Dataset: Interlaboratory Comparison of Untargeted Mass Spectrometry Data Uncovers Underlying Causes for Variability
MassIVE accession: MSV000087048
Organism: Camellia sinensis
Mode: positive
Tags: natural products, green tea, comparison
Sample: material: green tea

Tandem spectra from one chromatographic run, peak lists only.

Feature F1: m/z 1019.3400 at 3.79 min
85.028 (91) | 115.039 (51) | 129.054 (150) | 147.045 (905) | 147.068 (62) | 148.054 (43) | 163.064 (104) | 165.055 (45) | 239.093 (69) | 261.095 (46) | 279.087 (161) | 287.055 (985) | 288.056 (169) | 289.060 (70) | 291.086 (45) | 293.113 (121) | 309.097 (1000) | 310.102 (205) | 311.105 (43) | 419.136 (46) | 441.144 (91) | 455.158 (93)

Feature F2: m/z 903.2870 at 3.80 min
71.050 (50) | 85.028 (126) | 129.055 (174) | 147.045 (1000) | 147.067 (55) | 148.047 (92) | 165.054 (48) | 291.087 (169) | 293.101 (76) | 303.050 (350) | 304.053 (64) | 309.097 (846) | 310.100 (150) | 449.108 (730) | 450.111 (156) | 455.155 (84)

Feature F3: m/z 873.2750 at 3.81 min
85.028 (59) | 129.056 (80) | 147.045 (856) | 148.048 (80) | 165.054 (60) | 279.086 (97) | 287.056 (585) | 288.058 (109) | 291.085 (111) | 309.096 (1000) | 310.100 (168) | 441.142 (81)

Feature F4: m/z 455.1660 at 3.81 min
85.028 (54) | 129.057 (61) | 139.040 (703) | 147.044 (1000) | 148.048 (201) | 153.014 (60) | 165.057 (74) | 269.038 (71) | 287.051 (108) | 299.052 (78) | 303.086 (55) | 313.071 (261) | 313.088 (62) | 324.995 (101) | 325.012 (116) | 329.033 (75) | 329.056 (152) | 381.064 (63) | 382.072 (86) | 385.021 (185) | 389.065 (135) | 416.981 (84)

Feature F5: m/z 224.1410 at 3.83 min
58.065 (41) | 79.055 (78) | 93.070 (261) | 97.970 (159) | 101.951 (110) | 121.066 (254) | 122.070 (41) | 141.960 (54) | 165.055 (1000) | 166.058 (107)

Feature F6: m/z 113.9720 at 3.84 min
58.059 (351) | 59.071 (974) | 74.939 (247) | 75.011 (312) | 77.035 (493) | 91.051 (455) | 98.986 (286) | 105.004 (649) | 113.970 (1000)

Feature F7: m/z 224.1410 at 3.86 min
58.064 (50) | 79.055 (66) | 93.070 (322) | 97.968 (160) | 101.950 (141) | 119.051 (65) | 121.066 (276) | 137.965 (59) | 141.959 (98) | 163.071 (71) | 165.055 (1000) | 166.058 (72)

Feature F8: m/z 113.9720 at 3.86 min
58.066 (943) | 68.080 (489) | 70.063 (784) | 72.938 (330) | 74.094 (216) | 74.934 (179) | 77.038 (307) | 89.037 (330) | 91.058 (307) | 93.001 (568) | 100.992 (182) | 105.115 (1000)

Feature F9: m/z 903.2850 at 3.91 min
85.029 (59) | 129.056 (49) | 145.050 (83) | 147.044 (869) | 148.045 (68) | 287.056 (278) | 291.088 (51) | 303.049 (330) | 309.097 (344) | 310.101 (56) | 449.108 (1000) | 450.111 (225)

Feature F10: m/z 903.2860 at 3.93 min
85.028 (66) | 129.054 (48) | 145.050 (106) | 147.044 (802) | 147.065 (42) | 148.048 (88) | 287.054 (316) | 288.059 (50) | 291.089 (49) | 293.101 (46) | 303.049 (390) | 304.056 (52) | 309.098 (348) | 310.100 (52) | 449.107 (1000) | 450.109 (272) | 451.115 (56)

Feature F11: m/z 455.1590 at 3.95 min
129.053 (43) | 139.039 (112) | 147.044 (73) | 304.010 (1000) | 305.011 (199) | 306.007 (68) | 316.009 (239) | 317.011 (58)

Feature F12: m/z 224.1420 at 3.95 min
58.065 (52) | 79.054 (115) | 93.070 (328) | 94.072 (42) | 97.969 (103) | 101.951 (105) | 121.065 (296) | 122.069 (51) | 141.962 (60) | 165.055 (1000) | 166.057 (116)

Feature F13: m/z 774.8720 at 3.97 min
85.029 (62) | 111.045 (68) | 115.039 (57) | 129.058 (111) | 147.068 (64) | 168.067 (78) | 204.089 (120) | 225.078 (57) | 332.067 (134) | 336.126 (175) | 475.152 (86) | 481.658 (165) | 482.154 (69) | 482.184 (101) | 483.654 (60) | 547.674 (1000) | 548.175 (502) | 548.675 (160) | 548.697 (96) | 556.688 (275) | 557.185 (119) | 702.315 (77)

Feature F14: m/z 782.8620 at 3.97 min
85.026 (129) | 119.088 (105) | 129.053 (136) | 138.054 (153) | 147.067 (158) | 168.065 (441) | 204.088 (1000) | 222.098 (119) | 333.027 (106) | 336.128 (620) | 348.040 (123) | 354.132 (214) | 408.058 (171) | 417.058 (92) | 437.340 (112) | 438.341 (97) | 455.355 (127) | 465.069 (277) | 479.079 (109) | 489.653 (148) | 555.672 (512) | 611.115 (97)

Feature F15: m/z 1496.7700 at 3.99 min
168.067 (135) | 204.087 (358) | 222.098 (133) | 336.130 (1000) | 337.133 (139) | 350.145 (49) | 354.139 (362) | 355.142 (50) | 482.187 (328) | 483.190 (69) | 500.199 (85) | 808.482 (50)

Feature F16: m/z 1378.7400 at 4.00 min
168.066 (147) | 204.087 (479) | 205.090 (45) | 222.098 (193) | 336.130 (1000) | 337.132 (140) | 350.145 (64) | 354.140 (492) | 355.143 (69) | 437.342 (47) | 482.187 (285) | 483.190 (61) | 500.198 (91)

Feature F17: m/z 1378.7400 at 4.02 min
168.066 (136) | 204.087 (468) | 205.090 (42) | 222.098 (177) | 336.130 (1000) | 337.132 (155) | 350.144 (60) | 354.140 (482) | 355.143 (77) | 437.342 (45) | 482.187 (291) | 483.191 (61) | 500.198 (92)

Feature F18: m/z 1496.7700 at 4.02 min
168.066 (132) | 186.077 (40) | 204.087 (373) | 222.097 (122) | 279.108 (49) | 336.130 (1000) | 337.132 (124) | 350.143 (43) | 354.140 (369) | 355.143 (60) | 482.187 (345) | 483.192 (76) | 500.199 (88) | 808.483 (55)

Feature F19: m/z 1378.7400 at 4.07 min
168.066 (150) | 204.087 (572) | 205.091 (55) | 222.097 (199) | 336.129 (1000) | 337.133 (135) | 350.146 (110) | 354.140 (459) | 355.143 (90) | 437.343 (43) | 482.187 (428) | 483.194 (90) | 500.199 (97) | 628.245 (41)

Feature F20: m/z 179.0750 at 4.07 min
56.965 (92) | 93.973 (96) | 95.094 (64) | 97.969 (974) | 97.993 (206) | 98.962 (1000) | 98.983 (91) | 100.958 (206) | 105.073 (65) | 109.060 (66) | 111.041 (86) | 113.962 (69) | 118.085 (100) | 121.101 (69) | 136.024 (131) | 139.962 (117) | 140.955 (91) | 141.960 (642) | 164.034 (259) | 164.043 (86) | 165.064 (64) | 172.054 (73)

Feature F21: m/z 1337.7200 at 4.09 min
111.044 (112) | 129.055 (113) | 147.066 (146) | 225.075 (149) | 239.091 (179) | 243.087 (187) | 257.102 (198) | 273.097 (162) | 275.113 (117) | 279.108 (543) | 293.123 (1000) | 294.126 (118) | 295.101 (108) | 309.118 (329) | 389.144 (176) | 425.166 (195) | 437.342 (251) | 441.158 (124) | 455.179 (142) | 455.353 (660) | 456.354 (244) | 601.410 (134)

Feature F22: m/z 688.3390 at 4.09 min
85.029 (318) | 129.054 (372) | 139.041 (154) | 145.052 (148) | 147.064 (219) | 191.179 (319) | 205.193 (172) | 239.093 (208) | 303.046 (402) | 388.109 (203) | 395.119 (527) | 419.337 (191) | 461.098 (187) | 461.142 (1000) | 462.155 (159) | 462.654 (306) | 470.152 (389) | 506.760 (161) | 576.216 (149) | 622.312 (208) | 666.838 (163) | 671.168 (186)

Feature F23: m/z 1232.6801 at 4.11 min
138.055 (54) | 168.066 (187) | 186.076 (42) | 204.087 (495) | 205.090 (47) | 222.098 (121) | 336.129 (1000) | 337.132 (144) | 350.144 (54) | 354.139 (420) | 355.143 (71) | 437.341 (40) | 482.187 (373) | 483.188 (80) | 500.196 (66)

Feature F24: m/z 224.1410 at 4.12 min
79.056 (78) | 93.071 (395) | 97.970 (118) | 101.950 (167) | 119.050 (77) | 121.065 (362) | 141.959 (71) | 165.055 (1000) | 166.058 (155)

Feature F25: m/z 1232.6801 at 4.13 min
138.055 (41) | 168.066 (164) | 186.076 (40) | 204.087 (470) | 205.088 (42) | 222.097 (129) | 336.129 (1000) | 337.132 (148) | 338.134 (41) | 350.144 (51) | 354.139 (430) | 355.144 (57) | 437.341 (43) | 482.186 (395) | 483.191 (73) | 500.197 (69)

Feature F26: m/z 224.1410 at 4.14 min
58.065 (46) | 60.081 (46) | 79.055 (86) | 93.070 (403) | 97.970 (116) | 101.950 (158) | 119.049 (72) | 121.066 (284) | 141.961 (90) | 165.055 (1000) | 166.060 (158)

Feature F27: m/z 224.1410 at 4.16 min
60.080 (49) | 79.055 (86) | 93.070 (303) | 97.969 (113) | 101.950 (180) | 119.050 (44) | 121.066 (294) | 141.962 (65) | 165.055 (1000) | 166.058 (109)

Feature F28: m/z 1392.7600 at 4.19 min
168.067 (141) | 186.078 (57) | 204.087 (563) | 205.092 (94) | 222.097 (208) | 336.130 (49) | 350.145 (1000) | 351.147 (162) | 368.156 (298) | 437.339 (64) | 496.203 (239) | 497.206 (75) | 514.216 (60)

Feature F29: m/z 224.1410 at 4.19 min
79.057 (59) | 93.071 (301) | 97.969 (140) | 101.951 (252) | 121.064 (187) | 121.071 (70) | 141.960 (80) | 165.055 (1000) | 166.059 (149)

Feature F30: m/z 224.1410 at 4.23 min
58.065 (53) | 60.082 (41) | 79.056 (72) | 91.056 (52) | 93.070 (339) | 97.969 (198) | 101.950 (258) | 119.048 (62) | 121.065 (353) | 122.070 (53) | 138.967 (49) | 141.958 (133) | 165.055 (1000) | 166.057 (94) | 182.966 (45)

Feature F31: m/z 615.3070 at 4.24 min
85.028 (202) | 139.039 (279) | 149.097 (215) | 167.069 (577) | 211.095 (439) | 313.075 (750) | 317.230 (266) | 329.069 (1000) | 330.066 (200) | 331.107 (215) | 359.168 (221) | 400.080 (205) | 451.104 (452) | 465.125 (578) | 488.657 (234) | 557.018 (234) | 579.180 (331) | 585.108 (231) | 587.150 (240) | 597.167 (240) | 597.196 (622) | 598.181 (199)

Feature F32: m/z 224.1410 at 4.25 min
79.055 (83) | 93.070 (363) | 97.969 (114) | 101.949 (262) | 121.066 (261) | 122.071 (44) | 138.973 (54) | 141.959 (93) | 142.973 (52) | 165.055 (1000) | 166.059 (110)

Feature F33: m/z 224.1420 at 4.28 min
58.065 (62) | 72.046 (40) | 79.054 (97) | 93.070 (384) | 97.968 (142) | 101.951 (173) | 119.052 (41) | 121.066 (327) | 141.933 (42) | 141.959 (75) | 165.055 (1000) | 166.062 (118)

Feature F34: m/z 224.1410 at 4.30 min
58.065 (41) | 79.055 (91) | 91.053 (42) | 93.070 (417) | 97.971 (147) | 99.970 (43) | 101.950 (220) | 119.049 (65) | 121.065 (269) | 122.070 (52) | 165.056 (1000) | 166.061 (60) | 182.962 (52)

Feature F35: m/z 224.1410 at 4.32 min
58.065 (45) | 60.081 (41) | 79.054 (117) | 93.069 (362) | 97.970 (167) | 101.951 (226) | 121.065 (289) | 141.958 (92) | 142.979 (41) | 165.055 (1000) | 166.059 (131) | 182.964 (44)

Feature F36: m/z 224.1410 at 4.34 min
79.055 (81) | 93.071 (354) | 97.969 (178) | 101.951 (172) | 121.066 (288) | 122.069 (40) | 137.965 (47) | 141.960 (93) | 165.056 (1000) | 166.058 (70)

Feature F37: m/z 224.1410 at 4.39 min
79.054 (55) | 93.070 (361) | 97.969 (156) | 101.951 (197) | 119.050 (55) | 121.065 (260) | 141.957 (41) | 165.055 (1000) | 166.058 (103)

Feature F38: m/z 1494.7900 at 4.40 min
168.066 (104) | 186.075 (44) | 204.087 (433) | 222.096 (131) | 243.089 (44) | 293.125 (54) | 336.129 (1000) | 337.129 (130) | 337.145 (47) | 354.140 (560) | 355.140 (108) | 368.157 (43) | 482.185 (439) | 483.194 (78) | 500.198 (196) | 792.479 (74) | 1214.845 (59)

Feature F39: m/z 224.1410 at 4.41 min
79.055 (109) | 93.070 (395) | 97.970 (154) | 101.951 (194) | 121.066 (348) | 122.069 (46) | 137.963 (57) | 141.959 (83) | 165.055 (1000) | 166.056 (99) | 182.963 (42)

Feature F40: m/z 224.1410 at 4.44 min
79.055 (50) | 93.070 (292) | 97.970 (93) | 101.950 (116) | 119.050 (64) | 121.065 (252) | 165.055 (1000) | 166.057 (75)

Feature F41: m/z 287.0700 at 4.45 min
111.047 (151) | 114.915 (172) | 123.046 (219) | 139.040 (1000) | 147.041 (157) | 163.072 (172) | 165.057 (293) | 165.914 (260) | 189.009 (202) | 199.961 (228) | 207.066 (307) | 221.067 (289) | 249.048 (234) | 269.096 (221)

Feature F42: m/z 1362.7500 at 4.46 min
168.066 (135) | 204.087 (442) | 205.090 (48) | 222.098 (181) | 336.129 (1000) | 337.132 (140) | 350.144 (57) | 354.140 (447) | 355.143 (66) | 482.187 (270) | 483.191 (62) | 500.198 (85)

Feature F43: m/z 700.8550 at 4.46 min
73.030 (55) | 85.030 (142) | 111.046 (90) | 129.053 (130) | 133.050 (64) | 147.066 (98) | 239.086 (63) | 261.092 (86) | 269.115 (57) | 314.045 (60) | 332.067 (502) | 409.126 (164) | 416.131 (125) | 429.233 (73) | 481.657 (1000) | 482.155 (354) | 482.655 (118) | 483.159 (55) | 522.135 (67) | 669.367 (71) | 678.830 (69) | 698.376 (57)

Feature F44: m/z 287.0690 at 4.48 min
65.046 (153) | 116.063 (132) | 123.049 (319) | 139.040 (1000) | 147.044 (194) | 153.021 (143) | 163.039 (177) | 165.912 (203) | 167.035 (140) | 167.051 (132) | 196.002 (141) | 209.047 (130) | 215.033 (239) | 223.150 (200) | 229.083 (136) | 234.134 (164) | 249.050 (480) | 249.150 (143) | 256.151 (209) | 268.892 (134) | 272.839 (219) | 273.070 (166)

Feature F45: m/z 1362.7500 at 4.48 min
168.066 (126) | 204.086 (424) | 205.089 (40) | 222.098 (184) | 336.130 (1000) | 337.133 (117) | 350.145 (49) | 354.140 (368) | 355.143 (60) | 482.186 (274) | 483.192 (67) | 500.199 (63)

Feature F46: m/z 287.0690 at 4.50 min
63.008 (146) | 115.072 (290) | 123.043 (246) | 139.041 (1000) | 143.983 (126) | 147.045 (138) | 151.040 (238) | 156.012 (132) | 161.061 (152) | 165.051 (278) | 228.214 (128) | 244.038 (130) | 247.014 (148) | 249.048 (187) | 285.137 (136)

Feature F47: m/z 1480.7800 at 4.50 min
138.056 (46) | 168.065 (118) | 204.087 (318) | 222.098 (131) | 336.129 (1000) | 337.132 (156) | 350.144 (64) | 354.140 (301) | 482.185 (324) | 483.191 (60) | 500.196 (77)

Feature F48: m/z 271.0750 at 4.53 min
69.036 (394) | 81.068 (453) | 109.102 (320) | 121.099 (331) | 131.018 (268) | 138.095 (262) | 147.116 (462) | 149.056 (381) | 149.133 (815) | 161.132 (310) | 163.041 (321) | 163.145 (352) | 167.063 (293) | 177.172 (520) | 189.025 (262) | 195.953 (423) | 200.128 (282) | 201.001 (530) | 225.065 (1000) | 253.059 (600) | 255.154 (310) | 257.083 (274)

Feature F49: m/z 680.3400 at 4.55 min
85.030 (160) | 129.055 (479) | 151.027 (143) | 154.055 (149) | 225.074 (147) | 303.038 (200) | 305.057 (145) | 317.063 (147) | 388.108 (425) | 395.113 (168) | 446.241 (231) | 461.141 (1000) | 468.219 (148) | 499.009 (190) | 529.111 (168) | 541.771 (155) | 543.081 (162) | 576.276 (143) | 614.305 (161) | 642.417 (141) | 652.284 (160) | 655.173 (155)

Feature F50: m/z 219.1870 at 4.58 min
119.052 (88) | 121.101 (54) | 136.933 (119) | 178.123 (79) | 203.143 (1000) | 204.147 (195)

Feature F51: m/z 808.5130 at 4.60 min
138.057 (117) | 168.066 (215) | 186.077 (53) | 204.089 (227) | 222.096 (49) | 336.129 (1000) | 337.132 (154) | 354.138 (113) | 455.353 (47)

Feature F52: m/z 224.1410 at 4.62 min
79.054 (86) | 93.071 (313) | 97.969 (94) | 101.951 (242) | 119.052 (60) | 121.065 (234) | 141.959 (41) | 142.976 (61) | 165.055 (1000) | 166.059 (86) | 182.962 (43)

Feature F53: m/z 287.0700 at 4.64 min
123.047 (68) | 125.002 (463) | 125.108 (211) | 139.038 (215) | 167.048 (48) | 207.079 (1000) | 208.079 (137) | 249.046 (88) | 258.053 (61) | 269.045 (141) | 269.085 (48)

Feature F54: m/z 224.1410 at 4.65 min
79.054 (77) | 93.070 (383) | 97.969 (145) | 101.950 (265) | 121.065 (304) | 141.959 (73) | 165.055 (1000) | 166.059 (101) | 182.961 (59)

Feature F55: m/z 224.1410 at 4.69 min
79.054 (113) | 93.071 (377) | 97.970 (99) | 101.950 (282) | 119.049 (57) | 121.065 (371) | 141.957 (41) | 163.072 (44) | 165.055 (1000) | 166.056 (105) | 180.173 (45) | 208.171 (56)

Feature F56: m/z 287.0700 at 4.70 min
69.069 (70) | 107.087 (116) | 123.046 (131) | 139.041 (710) | 153.016 (146) | 153.124 (163) | 158.994 (89) | 161.005 (89) | 162.105 (75) | 163.074 (1000) | 165.056 (94) | 167.039 (86) | 177.089 (331) | 203.980 (82) | 207.096 (74) | 213.062 (96) | 243.049 (112) | 243.158 (885) | 244.161 (73) | 245.106 (74) | 249.051 (237) | 249.080 (89)

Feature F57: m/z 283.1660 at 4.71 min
177.089 (1000) | 178.091 (115) | 207.099 (250)

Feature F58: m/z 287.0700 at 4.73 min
123.044 (110) | 139.039 (328) | 163.072 (1000) | 164.076 (54) | 165.915 (57) | 177.089 (156) | 178.088 (81) | 183.083 (47) | 207.102 (54) | 225.111 (58) | 243.154 (50) | 249.046 (66) | 273.085 (44)

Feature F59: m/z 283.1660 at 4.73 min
177.089 (1000) | 178.090 (109) | 207.100 (238)

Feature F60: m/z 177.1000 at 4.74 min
69.044 (1000) | 82.040 (55) | 95.976 (59) | 96.056 (438) | 96.937 (62) | 97.990 (164) | 98.962 (604) | 118.089 (53) | 119.046 (70) | 121.050 (66) | 123.059 (72) | 123.071 (122) | 136.058 (65) | 137.052 (80) | 137.965 (71) | 138.070 (67) | 139.002 (72) | 139.987 (74) | 148.050 (54) | 148.062 (276) | 149.024 (74) | 150.079 (132)

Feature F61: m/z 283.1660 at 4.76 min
177.089 (1000) | 178.090 (72) | 207.098 (149)

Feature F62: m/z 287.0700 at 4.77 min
82.907 (96) | 121.838 (100) | 139.041 (1000) | 147.044 (313) | 159.185 (96) | 162.934 (112) | 162.976 (135) | 163.044 (134) | 163.074 (110) | 165.063 (146) | 165.083 (120) | 165.911 (149) | 166.916 (161) | 204.972 (96) | 207.069 (180) | 229.885 (145) | 249.043 (141) | 249.056 (103) | 254.093 (223) | 259.064 (115) | 259.301 (107) | 271.060 (101)

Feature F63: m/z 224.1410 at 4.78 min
79.055 (97) | 91.053 (41) | 93.070 (303) | 97.968 (81) | 101.950 (275) | 119.048 (56) | 121.064 (374) | 122.069 (52) | 141.960 (68) | 165.056 (1000) | 166.062 (80)
